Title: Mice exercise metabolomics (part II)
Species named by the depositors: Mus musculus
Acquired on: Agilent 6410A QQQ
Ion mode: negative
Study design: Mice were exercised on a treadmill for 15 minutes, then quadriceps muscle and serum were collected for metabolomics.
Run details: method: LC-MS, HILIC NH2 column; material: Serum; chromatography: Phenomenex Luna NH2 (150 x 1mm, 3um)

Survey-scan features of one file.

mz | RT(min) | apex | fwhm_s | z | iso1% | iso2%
287.915 | 24.17 | 1.9e3 | 69 | - | - | -
173.961 | 24.22 | 4.1e3 | 31 | - | - | -
208.937 | 24.24 | 1.2e4 | 34 | 1 | 13 | -
234.926 | 24.24 | 3.5e3 | 29 | - | - | -
314.910 | 24.25 | 2.4e3 | 146 | - | - | -
440.874 | 24.30 | 2.1e3 | 25 | - | - | -
286.915 | 24.32 | 1.0e4 | 39 | - | - | -
255.240 | 24.32 | 2.6e3 | 8 | - | - | -
172.965 | 24.34 | 3.3e4 | 8 | - | - | -
233.932 | 24.34 | 3.8e3 | 8 | - | - | -
116.970 | 24.35 | 2.1e3 | 8 | - | - | -
259.928 | 24.39 | 2.1e3 | 9 | - | - | -
173.964 | 24.40 | 3.7e3 | 11 | - | - | -
155.953 | 24.40 | 2.1e3 | 15 | - | - | -
230.923 | 24.40 | 1.9e3 | 23 | - | - | -
136.939 | 24.42 | 5.5e3 | 32 | - | - | -
232.931 | 24.44 | 2.0e4 | 11 | - | - | -
210.939 | 24.44 | 5.1e3 | 9 | - | - | -
116.967 | 24.44 | 2.4e3 | 94 | - | - | -
194.943 | 24.44 | 2.1e3 | 25 | - | - | -
338.900 | 24.49 | 2.1e3 | 118 | - | - | -
214.920 | 24.49 | 2.0e3 | 21 | - | - | -
314.911 | 24.52 | 2.1e3 | 20 | - | - | -
194.940 | 24.54 | 2.7e3 | 12 | - | - | -
155.950 | 24.54 | 2.5e3 | 44 | - | - | -
214.916 | 24.54 | 1.9e3 | 20 | - | - | -
258.927 | 24.55 | 9.7e3 | 14 | - | - | -
174.959 | 24.60 | 4.2e3 | 49 | - | - | -
255.236 | 24.62 | 3.0e3 | 47 | 1 | 20 | -
172.964 | 24.64 | 3.4e4 | 14 | - | - | -
257.928 | 24.67 | 2.9e3 | 69 | - | - | -
230.919 | 24.69 | 1.9e3 | 63 | - | - | -
335.904 | 24.70 | 2.5e3 | 18 | - | - | -
136.941 | 24.74 | 6.4e3 | 119 | - | - | -
247.047 | 24.74 | 4.1e3 | 102 | - | - | -
259.925 | 24.74 | 2.2e3 | 90 | - | - | -
292.895 | 24.75 | 4.1e3 | 65 | - | - | -
214.917 | 24.82 | 1.9e3 | 10 | - | - | -
233.928 | 24.87 | 3.7e3 | 89 | - | - | -
173.962 | 24.89 | 4.3e3 | 60 | - | - | -
210.936 | 25.00 | 6.0e3 | 90 | - | - | -
396.869 | 25.02 | 4.3e3 | 99 | - | - | -
330.922 | 25.04 | 3.9e3 | 167 | - | - | -
172.962 | 25.05 | 3.6e4 | 85 | - | - | -
207.074 | 25.05 | 1.1e4 | 75 | - | - | -
194.943 | 25.07 | 2.3e3 | 15 | - | - | -
176.050 | 25.09 | 2.6e3 | 50 | - | - | -
314.910 | 25.17 | 2.4e3 | 58 | - | - | -
230.923 | 25.17 | 1.9e3 | 11 | - | - | -
337.902 | 25.19 | 3.0e3 | 143 | - | - | -
332.921 | 25.19 | 1.9e3 | 82 | - | - | -
208.076 | 25.19 | 1.9e3 | 12 | - | - | -
312.912 | 25.22 | 4.9e3 | 133 | - | - | -
154.951 | 25.24 | 2.1e4 | 85 | - | - | -
283.268 | 25.27 | 1.9e3 | 105 | - | - | -
258.925 | 25.29 | 1.1e4 | 94 | - | - | -
156.951 | 25.30 | 2.1e3 | 17 | - | - | -
214.919 | 25.30 | 2.0e3 | 40 | - | - | -
194.945 | 25.32 | 2.3e3 | 15 | - | - | -
208.939 | 25.34 | 1.3e4 | 63 | - | - | -
174.961 | 25.34 | 3.4e3 | 45 | - | - | -
155.951 | 25.42 | 2.7e3 | 49 | - | - | -
194.941 | 25.42 | 2.2e3 | 7 | - | - | -
255.238 | 25.45 | 3.2e3 | 26 | 1 | 22 | -
176.052 | 25.47 | 2.1e3 | 16 | - | - | -
288.914 | 25.49 | 5.4e3 | 95 | - | - | -
292.895 | 25.50 | 4.3e3 | 32 | - | - | -
311.917 | 25.52 | 1.8e3 | 18 | - | - | -
332.918 | 25.55 | 1.9e3 | 15 | 1 | 24 | -
234.928 | 25.57 | 3.4e3 | 69 | - | - | -
234.925 | 25.60 | 3.8e3 | 25 | - | - | -
474.846 | 25.60 | 2.2e3 | 222 | - | - | -
292.900 | 25.62 | 4.2e3 | 8 | - | - | -
175.051 | 25.64 | 1.6e4 | 10 | - | - | -
257.932 | 25.64 | 2.3e3 | 8 | - | - | -
230.925 | 25.64 | 2.2e3 | 7 | - | - | -
208.942 | 25.67 | 1.2e4 | 7 | - | - | -
247.051 | 25.67 | 4.3e3 | 17 | - | - | -
396.872 | 25.67 | 4.1e3 | 13 | - | - | -
194.944 | 25.67 | 2.3e3 | 13 | - | - | -
337.906 | 25.69 | 2.4e3 | 20 | - | - | -
154.956 | 25.72 | 2.0e4 | 12 | - | - | -
335.907 | 25.79 | 2.8e3 | 118 | - | - | -
174.960 | 25.84 | 4.1e3 | 46 | - | - | -
194.944 | 25.87 | 2.2e3 | 12 | - | - | -
292.896 | 25.89 | 3.9e3 | 52 | 1 | 27 | -
175.047 | 25.90 | 1.8e4 | 48 | - | - | -
396.868 | 25.90 | 4.2e3 | 57 | - | - | -
116.967 | 25.90 | 2.2e3 | 89 | - | - | -
288.912 | 25.95 | 5.2e3 | 38 | - | - | -
155.950 | 25.95 | 2.7e3 | 24 | - | - | -
258.925 | 25.99 | 1.1e4 | 48 | - | - | -
336.903 | 25.99 | 9.9e3 | 140 | - | - | -
249.041 | 25.99 | 1.9e3 | 33 | - | - | -
247.047 | 26.00 | 4.8e3 | 48 | - | - | -
440.876 | 26.02 | 2.2e3 | 140 | - | - | -
332.921 | 26.02 | 1.8e3 | 85 | - | - | -
255.239 | 26.04 | 3.0e3 | 9 | - | - | -
257.931 | 26.04 | 2.4e3 | 8 | - | - | -
230.922 | 26.04 | 1.9e3 | 21 | - | - | -
312.912 | 26.05 | 5.3e3 | 75 | - | - | -
257.928 | 26.05 | 3.2e3 | 63 | - | - | -
966.001 | 26.07 | 8.4e3 | 839 | - | - | -
310.907 | 26.07 | 2.8e3 | 146 | - | - | -
156.951 | 26.09 | 2.2e3 | 52 | - | - | -
173.961 | 26.10 | 4.4e3 | 54 | - | - | -
209.939 | 26.10 | 1.9e3 | 48 | - | - | -
154.951 | 26.12 | 2.2e4 | 42 | - | - | -
233.929 | 26.12 | 4.0e3 | 38 | - | - | -
259.927 | 26.12 | 2.4e3 | 42 | - | - | -
176.049 | 26.14 | 2.4e3 | 45 | - | - | -
208.939 | 26.15 | 1.3e4 | 46 | - | - | -
338.902 | 26.15 | 2.1e3 | 38 | 1 | 28 | -
207.074 | 26.24 | 1.1e4 | 48 | - | - | -
364.893 | 26.25 | 2.8e3 | 154 | - | - | -
194.943 | 26.29 | 2.0e3 | 16 | - | - | -
136.943 | 26.34 | 5.9e3 | 5 | - | - | -
234.927 | 26.39 | 3.8e3 | 46 | - | - | -
233.929 | 26.40 | 3.9e3 | 24 | - | - | -
336.904 | 26.44 | 9.7e3 | 31 | 1 | 24 | -
214.920 | 26.44 | 2.2e3 | 23 | - | - | -
314.911 | 26.45 | 2.6e3 | 77 | - | - | -
194.941 | 26.47 | 2.0e3 | 22 | - | - | -
173.963 | 26.49 | 4.2e3 | 5 | - | - | -
330.923 | 26.52 | 3.9e3 | 21 | - | - | -
258.927 | 26.59 | 1.1e4 | 44 | - | - | -
156.952 | 26.60 | 1.9e3 | 9 | - | - | -
186.978 | 26.65 | 1.9e3 | 21 | - | - | -
175.047 | 26.70 | 1.8e4 | 21 | - | - | -
154.954 | 26.74 | 2.4e4 | 58 | - | - | -
232.930 | 26.74 | 2.3e4 | 174 | - | - | -
172.963 | 26.75 | 4.0e4 | 101 | - | - | -
288.915 | 26.75 | 5.6e3 | 76 | - | - | -
312.916 | 26.77 | 4.0e3 | 17 | - | - | -
364.897 | 26.77 | 2.4e3 | 21 | - | - | -
194.945 | 26.79 | 2.2e3 | 6 | - | - | -
174.963 | 26.80 | 3.9e3 | 57 | - | - | -
287.916 | 26.80 | 2.2e3 | 146 | - | - | -
257.933 | 26.82 | 2.5e3 | 22 | - | - | -
259.930 | 26.82 | 2.0e3 | 21 | - | - | -
286.917 | 26.85 | 1.2e4 | 226 | - | - | -
136.945 | 26.85 | 6.6e3 | 25 | - | - | -
173.966 | 26.85 | 4.9e3 | 35 | - | - | -
155.953 | 26.85 | 2.7e3 | 78 | - | - | -
210.938 | 26.87 | 8.1e3 | 143 | - | - | -
449.296 | 26.87 | 1.9e3 | 32 | - | - | -
234.929 | 26.89 | 3.5e3 | 76 | - | - | -
208.941 | 26.92 | 1.8e4 | 78 | - | - | -
433.302 | 26.92 | 3.3e3 | 42 | - | - | -
209.941 | 26.92 | 2.4e3 | 30 | - | - | -
461.283 | 26.92 | 1.9e3 | 21 | - | - | -
487.289 | 26.97 | 3.8e3 | 50 | 1 | 32 | 57
503.282 | 26.97 | 2.6e3 | 46 | - | - | -
380.982 | 26.97 | 1.8e3 | 11 | - | - | -
235.189 | 26.99 | 2.2e3 | 33 | - | - | -
265.156 | 27.05 | 4.6e3 | 13 | 1 | 15 | -
227.209 | 27.05 | 2.7e3 | 15 | - | - | -
312.913 | 27.05 | 2.6e3 | 12 | - | - | -
287.921 | 27.05 | 2.1e3 | 15 | - | - | -
281.256 | 27.05 | 2.1e3 | 11 | - | - | -
255.240 | 27.07 | 8.8e3 | 58 | 1 | 19 | -
247.049 | 27.09 | 7.9e3 | 101 | - | - | -
261.062 | 27.10 | 2.4e3 | 11 | - | - | -
248.981 | 27.12 | 3.0e4 | 23 | - | - | -
283.270 | 27.12 | 3.9e3 | 16 | - | - | -
233.930 | 27.12 | 3.4e3 | 12 | - | - | -
285.108 | 27.12 | 2.7e3 | 34 | - | - | -
210.937 | 27.14 | 7.6e3 | 12 | - | - | -
207.074 | 27.17 | 1.6e4 | 8 | 1 | 15 | -
287.918 | 27.20 | 2.0e3 | 56 | - | - | -
325.027 | 27.24 | 2.0e3 | 66 | - | - | -
233.932 | 27.25 | 3.3e3 | 38 | - | - | -
193.062 | 27.25 | 2.1e3 | 61 | 1 | 20 | -
288.916 | 27.29 | 5.5e3 | 48 | - | - | -
364.895 | 27.30 | 2.2e3 | 73 | - | - | -
255.830 | 27.32 | 2.0e3 | 76 | - | - | -
312.913 | 27.35 | 2.6e3 | 101 | - | - | -
209.942 | 27.35 | 2.0e3 | 13 | - | - | -
174.962 | 27.42 | 2.4e3 | 23 | - | - | -
336.902 | 27.44 | 3.2e3 | 13 | - | - | -
233.930 | 27.57 | 3.3e3 | 31 | - | - | -
285.104 | 27.59 | 2.4e3 | 13 | - | - | -
157.130 | 27.65 | 2.7e3 | 74 | - | - | -
174.961 | 27.77 | 2.5e3 | 43 | - | - | -
194.915 | 27.89 | 3.3e3 | 59 | - | - | -
207.076 | 27.90 | 1.6e4 | 94 | - | - | -
176.052 | 27.90 | 3.5e3 | 68 | - | - | -
286.920 | 27.92 | 8.7e3 | 8 | - | - | -
248.981 | 27.92 | 3.2e3 | 8 | - | - | -
258.928 | 28.07 | 3.9e3 | 14 | - | - | -
208.941 | 28.09 | 1.3e4 | 14 | - | - | -
210.938 | 28.09 | 6.4e3 | 14 | - | - | -
283.271 | 28.09 | 3.1e3 | 66 | - | - | -
234.929 | 28.10 | 2.4e3 | 12 | - | - | -
208.075 | 28.12 | 2.6e3 | 10 | - | - | -
171.144 | 28.12 | 1.9e3 | 127 | - | - | -
286.918 | 28.14 | 9.1e3 | 14 | - | - | -
233.932 | 28.14 | 2.3e3 | 12 | - | - | -
261.063 | 28.19 | 2.4e3 | 75 | - | - | -
288.915 | 28.20 | 4.9e3 | 51 | - | - | -
336.906 | 28.25 | 2.7e3 | 8 | - | - | -
233.929 | 28.27 | 2.4e3 | 40 | - | - | -
255.239 | 28.30 | 6.5e3 | 33 | - | - | -
172.962 | 28.32 | 1.5e4 | 38 | - | - | -
208.075 | 28.32 | 2.7e3 | 36 | - | - | -
272.886 | 28.32 | 1.8e3 | 11 | - | - | -
336.902 | 28.34 | 2.6e3 | 42 | - | - | -
174.960 | 28.34 | 1.9e3 | 37 | - | - | -
419.016 | 28.35 | 2.0e3 | 26 | 1 | 19 | -
232.928 | 28.37 | 1.3e4 | 37 | - | - | -
258.925 | 28.37 | 4.1e3 | 34 | - | - | -
286.916 | 28.39 | 8.2e3 | 36 | - | - | -
210.936 | 28.42 | 5.8e3 | 38 | - | - | -
265.153 | 28.42 | 2.1e3 | 63 | - | - | -
233.001 | 28.47 | 2.0e3 | 24 | - | - | -
176.050 | 28.49 | 3.8e3 | 53 | - | - | -
255.238 | 28.52 | 6.7e3 | 5 | - | - | -
173.962 | 28.52 | 1.9e3 | 33 | - | - | -
193.059 | 28.54 | 2.4e3 | 88 | 1 | 19 | -
194.912 | 28.59 | 3.0e3 | 33 | - | - | -
157.128 | 28.64 | 2.8e3 | 53 | - | - | -
272.888 | 28.64 | 2.1e3 | 34 | - | - | -
234.927 | 28.65 | 2.4e3 | 34 | - | - | -
417.078 | 28.65 | 2.0e3 | 102 | - | - | -
249.042 | 28.67 | 3.7e3 | 42 | - | - | -
285.106 | 28.67 | 3.5e3 | 95 | - | - | -
956.976 | 28.70 | 3.9e3 | 105 | - | - | -
207.074 | 28.77 | 1.8e4 | 53 | - | - | -
175.048 | 28.80 | 2.7e4 | 51 | - | - | -
967.001 | 28.87 | 2.9e3 | 72 | - | - | -
247.046 | 28.89 | 8.3e3 | 35 | - | - | -
258.923 | 28.89 | 3.6e3 | 8 | - | - | -
261.061 | 28.89 | 2.8e3 | 37 | - | - | -
143.113 | 28.89 | 1.8e3 | 117 | - | - | -
980.017 | 28.90 | 7.2e4 | 840 | 1 | 21 | -
255.237 | 28.90 | 6.9e3 | 22 | 1 | 20 | -
955.973 | 28.92 | 2.2e4 | 73 | - | - | -
996.012 | 28.92 | 1.3e4 | 72 | 1 | 24 | -
978.979 | 28.92 | 1.1e4 | 72 | - | - | -
957.970 | 28.92 | 7.1e3 | 327 | 1 | 21 | -
805.988 | 28.92 | 6.8e3 | 74 | - | - | -
982.997 | 28.92 | 2.8e3 | 49 | - | - | -
234.924 | 28.92 | 1.9e3 | 8 | - | - | -
119.028 | 28.97 | 3.1e3 | 5 | - | - | -
175.055 | 28.99 | 2.8e4 | 5 | - | - | -
208.947 | 28.99 | 1.1e4 | 4 | - | - | -
157.134 | 28.99 | 2.4e3 | 5 | - | - | -
194.920 | 29.00 | 2.7e3 | 4 | - | - | -
193.066 | 29.00 | 2.6e3 | 5 | - | - | -
136.947 | 29.00 | 2.3e3 | 5 | - | - | -
210.935 | 29.07 | 4.9e3 | 20 | - | - | -
234.927 | 29.10 | 1.9e3 | 93 | - | - | -
286.915 | 29.12 | 7.1e3 | 277 | - | - | -
136.940 | 29.12 | 2.5e3 | 20 | - | - | -
210.937 | 29.14 | 5.6e3 | 61 | - | - | -
227.207 | 29.14 | 2.0e3 | 9 | - | - | -
172.961 | 29.17 | 1.4e4 | 257 | - | - | -
171.144 | 29.17 | 1.9e3 | 14 | - | - | -
288.914 | 29.24 | 3.7e3 | 118 | - | - | -
258.926 | 29.27 | 3.5e3 | 88 | - | - | -
272.887 | 29.30 | 2.2e3 | 69 | - | - | -
233.000 | 29.34 | 1.9e3 | 9 | - | - | -
248.980 | 29.35 | 4.4e3 | 11 | - | - | -
312.912 | 29.37 | 2.1e3 | 157 | - | - | -
176.049 | 29.39 | 3.6e3 | 22 | - | - | -
265.152 | 29.42 | 2.3e3 | 57 | - | - | -
233.929 | 29.42 | 2.1e3 | 46 | - | - | -
285.106 | 29.45 | 3.6e3 | 22 | - | - | -
336.902 | 29.45 | 2.1e3 | 185 | - | - | -
194.911 | 29.72 | 2.9e3 | 244 | - | - | -
261.062 | 29.74 | 2.7e3 | 45 | - | - | -
227.206 | 29.75 | 2.0e3 | 145 | - | - | -
233.928 | 29.92 | 2.0e3 | 54 | - | - | -
286.918 | 29.97 | 6.1e3 | 10 | - | - | -
233.002 | 30.34 | 2.2e3 | 9 | - | - | -
194.914 | 30.45 | 2.3e3 | 11 | - | - | -
233.002 | 30.77 | 1.9e3 | 45 | - | - | -
255.237 | 30.90 | 7.1e3 | 117 | - | - | -
157.125 | 30.99 | 3.0e3 | 19 | - | - | -
288.912 | 31.04 | 2.5e3 | 70 | - | - | -
982.992 | 31.15 | 1.8e3 | 12 | 1 | 27 | -
193.059 | 31.32 | 3.0e3 | 140 | - | - | -
258.928 | 31.34 | 2.9e3 | 9 | - | - | -
232.930 | 31.37 | 7.9e3 | 9 | - | - | -
288.915 | 31.39 | 2.5e3 | 14 | - | - | -
258.924 | 31.47 | 2.9e3 | 40 | - | - | -
233.002 | 31.52 | 2.0e3 | 104 | - | - | -
261.062 | 31.69 | 2.7e3 | 9 | - | - | -
283.268 | 31.72 | 4.1e3 | 197 | - | - | -
258.924 | 31.82 | 3.3e3 | 64 | - | - | -
193.057 | 31.95 | 3.1e3 | 202 | - | - | -
248.048 | 31.95 | 1.9e3 | 48 | - | - | -
233.000 | 31.97 | 1.8e3 | 16 | - | - | -
247.046 | 32.05 | 1.1e4 | 197 | - | - | -
288.913 | 32.10 | 2.5e3 | 49 | 1 | 15 | -
285.106 | 32.25 | 3.7e3 | 10 | 1 | 21 | -
258.924 | 32.84 | 2.8e3 | 99 | - | - | -
248.045 | 33.30 | 1.8e3 | 17 | - | - | -
194.909 | 34.53 | 1.9e3 | 25 | - | - | -
283.269 | 34.87 | 3.5e3 | 10 | - | - | -
